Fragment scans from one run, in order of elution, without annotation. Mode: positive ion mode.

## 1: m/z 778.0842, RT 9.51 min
++++, 50-100% | 693.9886
+++, 20-50% | 264.2627, 736.0386, 778.0939
++, 5-20% | 147.1207, 179.0018, 245.9594, 248.9189, 265.2633, 278.1650, 366.2059, 374.3163, 410.3633, 411.1519, 445.0969, 633.4362, 694.9949, 703.4155

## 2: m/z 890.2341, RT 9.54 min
++++, 50-100% | 355.0719, 429.0909
+++, 20-50% | 239.0922, 299.0629, 356.0710, 430.0930, 431.0862
++, 5-20% | 225.0420, 281.0530, 282.0514, 285.0098, 295.0992, 341.0165, 342.0214, 357.0717, 358.0707, 359.0317, 400.9891

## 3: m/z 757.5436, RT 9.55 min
++++, 50-100% | 239.0041, 757.5505
+++, 20-50% | 240.9980, 252.9835, 255.0005, 323.0966, 339.0916, 340.1074, 341.1100, 408.1869, 425.2003, 509.2910, 677.4791
++, 5-20% | 238.9766, 240.0045, 255.9979, 407.1866, 510.3123

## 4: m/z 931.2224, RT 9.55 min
++++, 50-100% | 344.0189, 356.0719, 929.2350, 931.2184
+++, 20-50% | 148.0625, 227.0422, 239.0045, 267.9931, 282.0501, 357.0711, 372.1101, 433.0871, 478.1833, 563.3633, 678.4769, 916.6374, 928.7364, 929.7062

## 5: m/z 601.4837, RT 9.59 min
++++, 50-100% | 601.4815
+++, 20-50% | 178.9990
++, 5-20% | 84.0895, 180.0023, 194.9928, 196.9956, 197.0083, 210.9925, 214.9890, 229.0206, 249.0768, 264.0911, 268.9800, 281.2827, 283.0839, 451.3100
+, 0-5% | 196.9660, 283.0561

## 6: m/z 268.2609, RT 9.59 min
++++, 50-100% | 268.2616
+++, 20-50% | 137.1288
++, 5-20% | 95.0959, 203.1127, 266.2405
+, 0-5% | 226.2455

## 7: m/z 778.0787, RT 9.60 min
++++, 50-100% | 693.9941, 736.0341
+++, 20-50% | 133.0660, 239.0017, 255.0136, 269.0017, 297.9134, 317.9425, 409.1834, 449.2828, 469.9707, 497.2673, 508.2937, 561.9955, 643.4077, 661.4293, 737.0375, 778.0897

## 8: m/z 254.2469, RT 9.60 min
++++, 50-100% | 111.1308, 212.2392
+++, 20-50% | 213.0827

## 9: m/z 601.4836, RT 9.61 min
++++, 50-100% | 601.4844
+++, 20-50% | 179.0031
++, 5-20% | 162.9673, 180.0015, 197.0012, 217.9663, 220.0300, 283.0853, 543.9203
+, 0-5% | 164.9828, 197.0145, 211.9907, 214.9821, 218.9974, 229.0137, 435.2743, 559.5140, 599.4713

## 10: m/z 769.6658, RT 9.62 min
++++, 50-100% | 769.6765
+++, 20-50% | 179.0010
++, 5-20% | 166.9776, 179.0934, 192.9874, 194.9973, 197.0083, 204.1826, 223.0644, 229.0039, 239.0014, 255.0038, 382.1483, 510.3080, 666.4756, 683.3661, 755.4787, 766.8055

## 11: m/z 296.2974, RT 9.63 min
++++, 50-100% | 85.1018

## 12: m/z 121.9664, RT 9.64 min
++++, 50-100% | 121.9655
+++, 20-50% | 103.9576
++, 5-20% | 103.9407

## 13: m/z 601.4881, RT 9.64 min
++++, 50-100% | 179.0001, 601.4809
+++, 20-50% | 164.9864, 195.0028, 195.9942, 197.0111, 197.9787, 213.0037, 229.0027, 599.4326
++, 5-20% | 84.0814, 184.1667, 205.0149, 215.0020, 222.0276, 247.0058, 349.2014, 478.9482

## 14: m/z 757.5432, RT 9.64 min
++++, 50-100% | 239.0013, 757.5539
+++, 20-50% | 423.1772, 509.2984, 510.3033, 678.4825
++, 5-20% | 236.9922, 252.9778, 254.9764, 255.0076, 264.9974, 323.0941, 339.0845, 355.1048, 407.1980, 425.2246, 577.3768, 742.5047

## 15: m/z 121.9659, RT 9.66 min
++++, 50-100% | 121.9657
++, 5-20% | 103.9560
+, 0-5% | 100.9599

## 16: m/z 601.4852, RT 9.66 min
++++, 50-100% | 601.4857
++, 5-20% | 123.1198, 164.9866, 178.9913, 180.9824, 194.9987, 196.0006, 210.9933, 230.9755, 232.0086, 236.0253, 250.0793, 263.0989, 281.1056, 283.0817, 297.0967, 489.3128, 599.2123

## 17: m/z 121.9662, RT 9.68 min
++++, 50-100% | 121.9663
++, 5-20% | 103.9567, 110.9455
+, 0-5% | 92.9325, 95.0602

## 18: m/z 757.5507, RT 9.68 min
++++, 50-100% | 239.0033, 757.5535
+++, 20-50% | 238.9645, 240.0035, 323.1017, 339.0492, 339.0934, 423.2137, 425.1629, 425.2021, 426.1969, 492.2732, 509.2978, 510.2813, 510.3140, 657.6871, 677.4847, 679.4746

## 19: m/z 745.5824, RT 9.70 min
++++, 50-100% | 224.9867, 239.0021, 745.5825
+++, 20-50% | 240.0038, 240.9798, 242.9998, 254.9631, 255.0081, 270.9907, 309.0872, 311.0829, 339.0850, 411.1909, 509.2950, 678.5049
++, 5-20% | 412.1841, 510.3031, 511.2925

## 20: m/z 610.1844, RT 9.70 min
++++, 50-100% | 355.0729, 610.1824
+++, 20-50% | 111.1140, 286.0055, 356.0689
++, 5-20% | 247.0051, 259.2273, 266.9991, 285.0068, 301.0699, 302.0072, 415.0044, 415.0374, 419.9914, 489.0689, 491.0457, 591.5767, 608.5325

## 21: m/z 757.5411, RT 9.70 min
++++, 50-100% | 239.0043, 254.9956, 757.5359
+++, 20-50% | 270.9969, 323.0975, 339.0888, 426.1983, 509.2967, 677.4991, 678.4910
++, 5-20% | 176.9907, 254.9584, 258.0095, 383.1029, 491.3002, 510.3210, 661.4799, 755.6749

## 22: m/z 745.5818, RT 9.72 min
++++, 50-100% | 224.9856, 239.0047, 240.0028, 240.9857, 255.0021, 745.5878
+++, 20-50% | 169.1191, 226.9848, 238.9641, 238.9776, 255.9968, 256.9667, 283.0052, 309.0802, 323.0991, 393.1850, 409.1668, 677.4979

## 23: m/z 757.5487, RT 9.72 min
++++, 50-100% | 239.0034, 509.3004
+++, 20-50% | 252.9810, 254.9974, 270.9969, 423.1870, 491.2861, 591.3798, 677.4941, 757.5544
++, 5-20% | 192.9803, 257.0139, 271.9973, 272.0232, 323.0961, 510.2884, 678.4775, 679.4941

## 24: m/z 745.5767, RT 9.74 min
++++, 50-100% | 224.9878, 745.5811
+++, 20-50% | 225.9830, 239.0050, 240.0076, 309.0946, 493.2711, 511.3035, 677.4891
++, 5-20% | 89.0572, 236.9901, 242.9802, 256.2670, 410.1772, 425.1888, 507.2837, 509.3002, 678.5070

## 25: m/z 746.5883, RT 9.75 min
++++, 50-100% | 224.9911, 239.0040, 254.9763, 256.9830, 270.9981, 325.0735, 343.1114, 425.1964, 493.2700, 677.4919, 701.5073, 746.5892
+++, 20-50% | 157.1202, 226.0000, 242.9634, 290.0037, 645.4513, 666.4880

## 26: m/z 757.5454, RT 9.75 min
++++, 50-100% | 239.0039
+++, 20-50% | 677.4856, 757.5437
++, 5-20% | 240.0061, 241.0037, 252.9846, 254.9972, 271.9955, 298.0408, 325.0893, 342.1071, 423.1982, 425.2065, 427.1902, 492.2713, 510.3017, 511.2992, 617.6074

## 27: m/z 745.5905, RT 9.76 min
++++, 50-100% | 224.9921, 238.9678, 239.0056
+++, 20-50% | 225.9866, 226.9898, 240.0083, 240.9776, 241.7543, 254.9846, 269.0302, 309.0973, 337.0764, 365.0757, 410.2015, 577.3932, 595.3627, 678.4769, 742.6215

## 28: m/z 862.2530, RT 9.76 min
++++, 50-100% | 862.2541
+++, 20-50% | 244.1736, 860.4095
++, 5-20% | 256.9699, 260.0158, 355.0647, 369.0222, 776.5720, 802.4820, 840.6238, 844.8710, 860.5050

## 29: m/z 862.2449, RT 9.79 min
++++, 50-100% | 862.2423
++, 5-20% | 200.0928, 200.1991, 253.9573, 256.9736, 270.9716, 299.0560, 341.0211, 371.1007, 445.1149, 611.3647, 622.4417, 663.4415, 728.5248, 825.5970, 855.6136, 858.5667, 859.6083

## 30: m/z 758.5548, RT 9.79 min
++++, 50-100% | 239.0038
+++, 20-50% | 252.9798, 255.0005, 270.9886, 425.1867, 425.2115, 509.2936, 677.4741, 758.5601
++, 5-20% | 98.0727, 240.0090, 257.9921, 312.0161, 323.0916, 341.0956, 449.2284, 547.3179, 743.5405

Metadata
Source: Homo sapiens
Instrument: maXis
Material: saliva
Clinical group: severe dental caries
Extract: methanol-water (4:1)
Dentition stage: Mixed
Method: C18 reverse phase, ESI positive, maXis
Title: Children Saliva
